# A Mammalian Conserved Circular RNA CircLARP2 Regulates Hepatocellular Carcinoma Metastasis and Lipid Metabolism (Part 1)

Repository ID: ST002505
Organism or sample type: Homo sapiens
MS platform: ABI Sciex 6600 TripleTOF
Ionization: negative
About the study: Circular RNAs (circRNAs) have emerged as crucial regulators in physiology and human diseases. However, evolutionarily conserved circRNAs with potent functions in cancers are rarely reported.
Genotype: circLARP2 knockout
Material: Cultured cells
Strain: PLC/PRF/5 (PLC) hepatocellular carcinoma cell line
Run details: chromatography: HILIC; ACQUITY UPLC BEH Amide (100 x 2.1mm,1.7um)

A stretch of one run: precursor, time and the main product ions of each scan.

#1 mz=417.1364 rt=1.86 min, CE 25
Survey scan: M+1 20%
strong (>30%): 417.1363
medium (5-30%): 281.2491
weak (<5%): 212.9328 213.8744 213.8923 280.9196 295.9299 301.8998 373.1448

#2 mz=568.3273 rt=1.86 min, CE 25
strong (>30%): 255.2335 281.2495 282.2533 283.2552 508.3265
medium (5-30%): 110.9296 168.0435 270.0747 304.0445 492.5351 507.3287

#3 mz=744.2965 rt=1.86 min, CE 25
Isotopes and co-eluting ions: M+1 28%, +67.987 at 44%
strong (>30%): 112.9848
medium (5-30%): 180.9727
weak (<5%): 130.1220 381.1098 591.6103

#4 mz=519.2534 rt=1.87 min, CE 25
strong (>30%): 174.9564 217.9343 379.9160 383.3287 439.7573

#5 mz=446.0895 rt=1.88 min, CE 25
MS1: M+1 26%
strong (>30%): 174.9558 357.1029 401.0927 446.0920
medium (5-30%): 242.9448 310.8742 373.0966 440.3202

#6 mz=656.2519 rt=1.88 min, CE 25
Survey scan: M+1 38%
strong (>30%): 656.2547
medium (5-30%): 216.2634 410.9646 596.2885

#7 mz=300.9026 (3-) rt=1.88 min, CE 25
strong (>30%): 164.9271
medium (5-30%): 174.9559 186.9391 217.0727 232.9135 255.2331
weak (<5%): 133.3084 160.4760 236.5192 847.0165

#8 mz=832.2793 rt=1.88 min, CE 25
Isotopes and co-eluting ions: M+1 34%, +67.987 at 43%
strong (>30%): 174.9560 242.9444
medium (5-30%): 476.0714 731.2672 750.1782

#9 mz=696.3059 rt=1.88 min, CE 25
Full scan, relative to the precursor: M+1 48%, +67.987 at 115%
strong (>30%): 174.9561
medium (5-30%): 146.9610 164.9066 216.2473 318.8525 328.6591 423.8808

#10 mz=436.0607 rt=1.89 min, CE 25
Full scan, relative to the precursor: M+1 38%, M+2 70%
strong (>30%): 391.0638
medium (5-30%): 170.1163 182.8857 436.0627

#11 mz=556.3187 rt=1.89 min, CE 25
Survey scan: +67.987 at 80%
strong (>30%): 281.2491 331.2644 506.3285
medium (5-30%): 215.9532 259.2337 284.9297 337.2109 490.8829

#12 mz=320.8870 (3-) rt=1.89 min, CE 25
strong (>30%): 174.9559
medium (5-30%): 146.9608 214.3790 264.8969 276.8983 301.9081
weak (<5%): 99.4772 135.9849 300.1428 355.3295 381.5125 466.1315

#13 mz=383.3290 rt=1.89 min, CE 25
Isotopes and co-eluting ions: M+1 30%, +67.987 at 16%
strong (>30%): 383.3295
medium (5-30%): 145.0978
weak (<5%): 91.0808 178.9485 349.2523

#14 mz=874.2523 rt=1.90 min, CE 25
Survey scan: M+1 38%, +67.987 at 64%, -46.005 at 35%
strong (>30%): 174.9557 242.9441
medium (5-30%): 147.8825 310.9301

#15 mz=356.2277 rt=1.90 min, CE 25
strong (>30%): 174.9562 251.0952 278.2501 288.9375 356.2323

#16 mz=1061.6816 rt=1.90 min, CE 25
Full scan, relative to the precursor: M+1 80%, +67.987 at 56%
strong (>30%): 79.8831 108.1448 165.1588 213.9602 255.2330 281.2524 480.3128 506.3301 703.5468

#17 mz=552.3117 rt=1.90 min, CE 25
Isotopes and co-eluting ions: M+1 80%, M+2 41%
strong (>30%): 355.2660 552.3145
medium (5-30%): 105.9403 196.0384 197.0237 214.0658 267.2330 269.9954 307.7638 311.2724 354.1095 435.2978 492.3119

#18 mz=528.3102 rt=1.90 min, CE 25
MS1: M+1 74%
strong (>30%): 331.2657
medium (5-30%): 243.2074 370.2393 499.5273 512.4398 528.3095

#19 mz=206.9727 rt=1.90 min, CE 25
strong (>30%): 162.9826 206.9731
medium (5-30%): 118.9924

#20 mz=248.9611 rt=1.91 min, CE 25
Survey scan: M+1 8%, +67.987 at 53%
strong (>30%): 112.9849
medium (5-30%): 180.9120 180.9234
weak (<5%): 180.9728

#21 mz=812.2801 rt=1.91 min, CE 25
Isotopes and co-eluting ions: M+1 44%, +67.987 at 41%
strong (>30%): 112.9847 248.9607
medium (5-30%): 112.9130 116.8569 171.0728 299.8676 427.9189

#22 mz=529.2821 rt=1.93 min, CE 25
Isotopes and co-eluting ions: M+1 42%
strong (>30%): 213.9857 301.9457 331.2653 332.2683
medium (5-30%): 140.9324 147.9013 159.8669 222.9593 236.8508

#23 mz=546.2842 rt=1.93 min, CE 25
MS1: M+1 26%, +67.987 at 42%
strong (>30%): 281.2495 478.2939
medium (5-30%): 478.2229 546.2769
weak (<5%): 312.9358 342.8908 470.4043

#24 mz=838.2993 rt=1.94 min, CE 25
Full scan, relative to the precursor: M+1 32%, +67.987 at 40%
strong (>30%): 112.9849 248.9611
medium (5-30%): 84.1125 111.1122 116.1182 150.9422 180.9728 213.7733 213.7983 326.7829 489.2151 630.5861

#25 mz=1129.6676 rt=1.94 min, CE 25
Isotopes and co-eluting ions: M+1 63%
strong (>30%): 112.9848
medium (5-30%): 94.9850 180.1874 205.9064 418.7554 502.0365 507.5434 651.8415

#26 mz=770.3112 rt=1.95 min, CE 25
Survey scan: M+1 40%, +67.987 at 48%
strong (>30%): 112.9848
medium (5-30%): 180.9727 248.9028 248.9622
weak (<5%): 110.9245 406.3813 419.4875 470.0319 767.7446

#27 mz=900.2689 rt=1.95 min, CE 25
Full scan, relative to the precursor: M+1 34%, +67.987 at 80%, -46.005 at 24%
strong (>30%): 174.9560 242.9439
medium (5-30%): 115.9279 276.0634 310.9327

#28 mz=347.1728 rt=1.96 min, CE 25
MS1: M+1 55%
strong (>30%): 148.9566 214.0441 278.9147 301.1683
medium (5-30%): 117.8474 169.0978 174.9560

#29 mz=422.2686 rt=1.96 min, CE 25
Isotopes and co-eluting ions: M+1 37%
strong (>30%): 422.2691
medium (5-30%): 140.0113 142.9756 196.0392

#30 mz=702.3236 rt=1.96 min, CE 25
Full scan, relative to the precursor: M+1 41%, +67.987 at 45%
strong (>30%): 112.9849
medium (5-30%): 180.9734
weak (<5%): 506.3300

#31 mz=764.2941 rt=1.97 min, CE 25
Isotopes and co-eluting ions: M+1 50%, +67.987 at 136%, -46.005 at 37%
strong (>30%): 174.9559
medium (5-30%): 146.9609 242.9444
weak (<5%): 704.7941

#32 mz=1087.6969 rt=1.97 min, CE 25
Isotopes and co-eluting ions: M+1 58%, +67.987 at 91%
strong (>30%): 281.2498 506.3269
medium (5-30%): 393.0018 847.5432 1048.8612

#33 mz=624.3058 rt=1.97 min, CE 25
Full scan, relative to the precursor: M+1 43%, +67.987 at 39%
strong (>30%): 102.9561
medium (5-30%): 79.8805 301.9026 461.2450 562.7464

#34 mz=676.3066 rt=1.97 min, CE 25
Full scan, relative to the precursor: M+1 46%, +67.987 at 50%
strong (>30%): 112.9849 562.2443
medium (5-30%): 154.0615 171.9216 174.9563 180.9738 301.9057 418.9220

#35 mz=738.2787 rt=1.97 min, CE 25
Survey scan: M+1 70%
strong (>30%): 174.9557 213.8870 213.9107
medium (5-30%): 106.0933 112.9851 117.8885 123.9581 146.9622 188.8204 493.9227

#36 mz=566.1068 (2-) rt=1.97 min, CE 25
strong (>30%): 281.2496 506.3271
medium (5-30%): 224.0695

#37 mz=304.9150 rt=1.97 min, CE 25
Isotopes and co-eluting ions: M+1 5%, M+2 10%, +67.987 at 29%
strong (>30%): 174.9559
medium (5-30%): 146.9608
weak (<5%): 304.9146

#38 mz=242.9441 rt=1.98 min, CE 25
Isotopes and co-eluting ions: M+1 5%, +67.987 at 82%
strong (>30%): 174.9559
medium (5-30%): 146.9608

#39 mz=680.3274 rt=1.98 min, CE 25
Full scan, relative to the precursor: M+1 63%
strong (>30%): 130.9830 158.9774 215.2391
medium (5-30%): 115.9206 157.9234 322.7854

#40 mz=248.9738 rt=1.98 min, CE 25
strong (>30%): 112.9849 248.9740
medium (5-30%): 180.9119
weak (<5%): 154.9737 180.9232 180.9734 216.0071

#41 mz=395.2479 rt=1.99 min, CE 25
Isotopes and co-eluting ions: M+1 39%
strong (>30%): 174.9561 395.2480
medium (5-30%): 146.9383 190.9282 191.9446 242.9434
weak (<5%): 76.0827 137.9827 170.1082

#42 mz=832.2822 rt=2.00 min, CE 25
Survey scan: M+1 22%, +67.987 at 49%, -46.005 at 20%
strong (>30%): 174.9558 242.9443
medium (5-30%): 146.9617
weak (<5%): 195.1640 201.8054 643.3169 651.4367

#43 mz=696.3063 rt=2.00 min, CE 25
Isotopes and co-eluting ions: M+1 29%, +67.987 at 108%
strong (>30%): 174.9560
medium (5-30%): 146.9607 213.9325
weak (<5%): 79.0385

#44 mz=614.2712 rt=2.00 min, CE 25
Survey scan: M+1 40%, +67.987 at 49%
strong (>30%): 281.2491 478.2977 546.2794
medium (5-30%): 112.9853 224.0699 478.8730

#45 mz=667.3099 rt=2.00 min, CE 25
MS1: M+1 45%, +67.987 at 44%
strong (>30%): 599.3254
medium (5-30%): 152.9957 241.0132 283.2647 315.0503 560.0929

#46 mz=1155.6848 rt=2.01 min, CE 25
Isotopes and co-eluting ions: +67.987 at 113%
strong (>30%): 112.9851
medium (5-30%): 92.0485 140.8346 951.5850

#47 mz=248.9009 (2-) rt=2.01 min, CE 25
strong (>30%): 112.9849
medium (5-30%): 180.9120 180.9234
weak (<5%): 180.9732

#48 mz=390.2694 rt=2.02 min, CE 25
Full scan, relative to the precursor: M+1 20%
strong (>30%): 390.2698
weak (<5%): 146.9595 160.0150 174.9554 191.9466 217.2464

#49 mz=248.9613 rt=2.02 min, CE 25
strong (>30%): 112.9849
medium (5-30%): 180.9121 180.9237
weak (<5%): 198.9235

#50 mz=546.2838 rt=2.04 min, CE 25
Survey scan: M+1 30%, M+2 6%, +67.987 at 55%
strong (>30%): 281.2496 478.2962
medium (5-30%): 196.0385 546.2816
weak (<5%): 152.9952 214.0489

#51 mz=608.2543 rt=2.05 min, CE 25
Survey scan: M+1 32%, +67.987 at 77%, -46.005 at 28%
strong (>30%): 298.0014 562.2465
medium (5-30%): 96.0856 112.9851 164.9270 196.0387 213.9454 279.9946 350.8775 401.1786 494.3021 503.4214

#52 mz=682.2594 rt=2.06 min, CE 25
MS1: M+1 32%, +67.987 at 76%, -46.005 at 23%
strong (>30%): 112.9851 281.2497 478.2955
medium (5-30%): 76.0605 111.8451 112.1127 146.9525 159.1026 196.0382 214.0285 236.2022 243.9598 289.2457 328.2093 440.3768 546.2840 622.3061 636.9190

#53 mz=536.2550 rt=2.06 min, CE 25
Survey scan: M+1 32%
strong (>30%): 281.2490 478.2962
medium (5-30%): 155.0841 161.1289 164.9272 196.0378 214.8559 375.9027 394.3458 455.9908

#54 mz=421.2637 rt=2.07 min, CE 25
strong (>30%): 216.9443 421.2649
medium (5-30%): 148.9566 213.7928 284.9319
weak (<5%): 197.0565

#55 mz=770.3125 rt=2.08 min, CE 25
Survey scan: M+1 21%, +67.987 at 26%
strong (>30%): 112.9848
medium (5-30%): 94.9744 115.0980 120.8986 180.9732 303.9576 327.2571 521.2868

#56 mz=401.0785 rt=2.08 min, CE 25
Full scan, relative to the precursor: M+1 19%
strong (>30%): 112.9850 313.0991 331.1101 357.0884
medium (5-30%): 110.8705 163.1987 174.9548 213.8513 213.8738 248.9039 277.9546

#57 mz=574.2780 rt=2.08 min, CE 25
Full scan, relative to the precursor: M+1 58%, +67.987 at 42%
strong (>30%): 281.2499
medium (5-30%): 79.0918 242.0435 348.3751 506.2929

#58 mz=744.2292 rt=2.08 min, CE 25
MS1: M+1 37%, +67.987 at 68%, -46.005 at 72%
strong (>30%): 174.9555 325.9968 562.2470 630.2380
medium (5-30%): 93.1241 112.9851 236.9473 304.9374

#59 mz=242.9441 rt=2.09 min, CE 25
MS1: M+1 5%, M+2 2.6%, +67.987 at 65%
strong (>30%): 174.9559
medium (5-30%): 146.9608

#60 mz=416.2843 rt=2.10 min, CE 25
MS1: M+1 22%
strong (>30%): 416.2854
medium (5-30%): 301.9478 382.2792
weak (<5%): 249.7785 399.4114
